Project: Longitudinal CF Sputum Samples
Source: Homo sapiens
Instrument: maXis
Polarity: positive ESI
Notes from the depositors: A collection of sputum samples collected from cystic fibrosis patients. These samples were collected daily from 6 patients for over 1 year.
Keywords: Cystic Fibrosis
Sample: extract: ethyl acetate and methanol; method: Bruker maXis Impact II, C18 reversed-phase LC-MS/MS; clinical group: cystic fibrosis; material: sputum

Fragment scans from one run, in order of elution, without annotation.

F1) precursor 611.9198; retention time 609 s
mz,intensity
611.921,999
173.154,355
555.383,148
174.158,146
299.302,107
468.352,88
566.570,88
115.113,86
133.088,83
266.817,80
159.099,78
237.143,69
327.354,69
181.084,68
528.480,65
330.750,61
565.574,60
282.280,59
524.273,58
121.102,58
272.196,58
281.295,54

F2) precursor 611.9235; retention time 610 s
mz,intensity
611.920,999
173.153,300
565.566,255
184.079,191
231.198,184
327.334,164
115.129,158
300.305,158
267.095,154
267.115,134
127.075,124
291.245,123
125.020,121
273.139,117
369.185,110
307.183,106
133.086,104
149.132,103
197.014,96
555.369,95
101.056,93
104.107,91

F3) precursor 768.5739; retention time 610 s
mz,intensity
184.073,999
577.522,99
709.512,96
629.535,85
164.008,79
707.481,59
627.525,55
725.493,54
563.542,52
195.001,50
605.540,49
564.550,47
631.566,45
185.079,44
628.525,43
578.525,42
766.595,40
179.095,37
766.541,36
339.288,35
421.239,33
766.994,32

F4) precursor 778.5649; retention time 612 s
mz,intensity
184.073,999
776.552,167
361.274,153
387.285,131
775.632,113
185.075,105
186.083,103
363.290,91
337.283,88
389.302,86
120.964,80
733.514,78
723.522,73
774.549,61
417.334,57
364.292,54
392.292,54
203.175,53
418.314,52
361.023,48
146.981,47
362.284,47

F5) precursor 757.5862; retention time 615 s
mz,intensity
184.073,999
363.287,177
337.276,120
185.074,70
339.289,65
364.292,51
338.273,47
614.560,47
615.585,43
613.554,35
121.100,33

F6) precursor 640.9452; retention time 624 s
mz,intensity
640.947,999
173.151,195
445.300,133
467.373,131
453.358,113
131.074,90
231.198,90
391.386,90
272.195,88
181.084,86
251.188,85
136.043,77
637.661,76
172.106,75
311.246,75
222.116,74
313.192,74
117.088,74
384.207,74
639.363,74
171.101,71
473.413,70

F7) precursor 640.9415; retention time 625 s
mz,intensity
640.942,999
173.153,656
429.276,344
231.195,267
117.095,197
543.374,172
174.153,145
185.135,145
637.983,122
205.128,118
100.048,117
193.079,109
159.114,100
371.233,97
504.370,96
345.132,94
267.133,92
445.279,92
249.207,87
132.111,85
282.284,85
289.248,85

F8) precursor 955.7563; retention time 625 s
mz,intensity
955.763,999
600.503,186
599.493,116
880.737,110
881.764,92
600.559,90
338.276,85
908.507,68
611.337,50
697.497,48
954.246,47
494.478,46

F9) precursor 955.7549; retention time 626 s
mz,intensity
955.752,999
600.503,139
880.732,81
881.737,71
122.103,65
599.492,57
658.510,51
194.087,47
657.505,42
618.406,40
246.230,39
788.546,39
434.356,38
768.603,36
882.760,36
688.573,34
617.541,33

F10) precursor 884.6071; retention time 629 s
mz,intensity
884.608,999
184.075,40
185.077,29
881.504,21
215.119,20
367.231,20
465.241,18
810.647,18
595.450,17
441.758,17
271.253,15
882.588,15
823.033,14
822.556,14
605.560,13
180.845,12
817.617,12
820.575,12
839.415,12

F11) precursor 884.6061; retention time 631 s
mz,intensity
884.610,999
184.070,20
127.079,16
881.719,13
521.512,10
125.000,10
227.199,10
601.425,9

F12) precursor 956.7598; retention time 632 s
mz,intensity
956.768,999
600.497,156
657.509,155
881.746,148
954.135,78
293.169,72
677.403,69
601.520,66
882.761,59
599.498,57
261.225,55
360.208,53
164.148,52
245.212,51
594.246,51
738.612,51
954.903,49
491.404,45

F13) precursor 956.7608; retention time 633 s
mz,intensity
956.759,999
600.512,161
882.749,134
880.757,89
881.796,88
354.229,68
888.597,59
475.196,56
657.508,53
471.450,52
885.584,51
881.750,48
628.552,48

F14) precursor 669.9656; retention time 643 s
mz,intensity
669.967,999
173.153,640
115.112,371
185.129,244
184.074,226
231.205,183
289.235,149
160.141,137
123.083,116
169.082,110
154.065,98
212.129,98
268.277,98
668.001,98
283.273,96
397.180,96
447.282,93
561.427,91
253.104,89
98.103,86
232.198,85
335.181,85

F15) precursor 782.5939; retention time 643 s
mz,intensity
184.073,999
389.298,236
339.289,200
337.271,166
723.524,110
338.271,93
641.573,89
146.981,88
639.561,86
446.341,84
356.069,82
281.172,70
780.548,65
120.965,64
359.066,62
217.164,62
223.071,60
355.075,58
697.516,56
399.193,56
185.074,55
295.107,55

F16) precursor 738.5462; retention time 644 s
mz,intensity
738.551,999
184.077,136
146.980,102
297.240,73
153.071,71
95.089,67
164.009,65
294.329,62
361.281,61
139.099,55
237.082,54
337.157,53
343.129,50
666.505,50
131.085,49
399.202,49
569.316,49
293.298,48
735.493,48
233.118,47
354.242,47
138.052,45

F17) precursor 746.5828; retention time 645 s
mz,intensity
184.074,999
605.551,339
606.558,128
603.532,90
707.496,59
164.010,56
95.087,51
186.076,49
607.567,46
185.076,41
339.286,37
587.532,33
109.102,32
402.266,31
222.160,31

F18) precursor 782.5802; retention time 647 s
mz,intensity
184.074,999
337.273,262
782.571,158
418.313,64
642.589,59
735.519,55
204.182,54
641.582,54
223.096,53
387.286,52
598.557,52
111.116,51
390.302,51
515.439,50
339.289,49
381.180,48
215.949,46
281.290,46
779.563,45
185.079,44
106.073,44
441.227,44

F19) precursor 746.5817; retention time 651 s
mz,intensity
184.073,999
605.551,611
606.558,235
707.497,183
185.073,94
577.519,83
385.274,78
308.293,55
265.250,54
603.540,52
111.087,47
123.039,42
703.489,42
145.998,41
197.129,41
137.095,40
365.197,39
708.495,39
169.196,38
607.501,38
329.158,35
121.103,35

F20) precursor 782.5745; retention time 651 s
mz,intensity
184.073,999
337.276,134
338.279,123
185.078,106
389.308,93
306.275,66
779.544,64
339.290,63
365.301,56
723.497,55
363.287,54
639.581,54
362.274,46
389.262,46
424.270,45
121.125,45
268.124,45
295.280,45
246.221,44
465.307,44
359.314,42
135.962,40

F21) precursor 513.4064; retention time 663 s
mz,intensity
354.319,999
296.332,407
513.409,221
172.078,185
355.318,179
337.291,156
320.331,140
297.335,124
86.099,113
116.054,102
410.409,99
356.313,95
364.398,85
408.382,84
308.327,79
496.383,65
130.070,65
294.324,62
320.240,62
90.054,53
154.162,51
221.116,51

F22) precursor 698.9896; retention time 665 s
mz,intensity
698.985,999
184.073,977
339.290,883
264.269,377
638.456,343
173.153,285
364.259,273
214.157,271
115.111,232
313.280,198
521.504,197
561.522,190
639.464,143
697.001,138
231.199,129
185.079,127
337.269,126
682.569,124
365.275,121
547.420,115
520.509,109
487.330,109

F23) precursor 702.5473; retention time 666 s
mz,intensity
184.074,999
339.290,402
698.988,128
340.294,85
264.267,80
698.497,63
699.504,60
266.289,34

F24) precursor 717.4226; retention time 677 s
mz,intensity
497.280,999
498.283,446
717.428,262
339.286,198
184.076,175
441.211,124
499.277,82
193.079,68
378.281,61
355.203,59
515.294,57
477.307,56
363.176,55
139.096,53
442.220,53
391.231,50
545.408,49
247.247,46
401.218,46
321.233,44
151.109,44
295.886,44

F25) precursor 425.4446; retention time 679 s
mz,intensity
425.443,999
186.221,336
214.255,306
161.063,110
180.985,91
219.139,87
319.166,86
189.015,86
238.111,83
401.324,76
221.157,71
243.129,71
367.142,71
95.086,70
234.128,68
365.231,66
210.070,66
299.141,64
163.071,63
181.080,61
211.094,60
293.138,60

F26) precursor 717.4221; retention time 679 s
mz,intensity
497.276,999
498.273,285
184.073,220
717.413,203
714.638,96
576.538,87
519.277,85
499.285,82
201.163,75
365.217,75
483.015,73
195.100,71
151.106,67
684.530,67
250.247,66
519.408,62
265.250,61
651.505,60
361.287,59
646.472,59
364.168,59
387.244,59

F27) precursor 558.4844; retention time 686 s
mz,intensity
558.486,999
235.136,57
331.113,44
295.147,44
291.115,40
541.432,35
150.133,32
181.085,30
411.280,29
317.171,28
285.181,27
211.085,26
325.149,26
265.102,26
184.077,25
538.294,25
162.142,25
195.094,25
349.208,25
362.273,25
251.082,24
293.908,22

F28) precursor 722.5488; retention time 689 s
mz,intensity
173.154,999
681.479,893
231.196,417
164.007,381
233.179,363
184.072,338
666.466,255
720.497,235
115.090,221
330.237,210
447.302,210
487.324,210
247.167,208
387.264,198
677.459,198
659.457,196
111.080,194
349.296,194
720.653,190
109.100,187
115.111,187
201.132,187

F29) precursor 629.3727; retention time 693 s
mz,intensity
629.367,999
137.067,86
141.054,85
222.880,85
223.067,84
325.204,79
251.156,76
514.354,74
235.175,71
268.298,70
286.006,70
541.479,68
279.151,67
193.233,66
269.300,64
291.162,64
443.453,64
252.136,62
281.273,62
284.291,62
560.416,61
351.216,58

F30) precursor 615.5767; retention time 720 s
mz,intensity
615.576,999
253.114,117
239.126,83
227.190,80
281.305,74
133.083,71
195.098,71
483.263,69
183.061,68
282.285,58
445.391,58
443.224,57
385.238,56
123.114,55
123.042,54
613.493,53
231.123,52
429.402,52
109.071,48
265.275,46
387.370,45
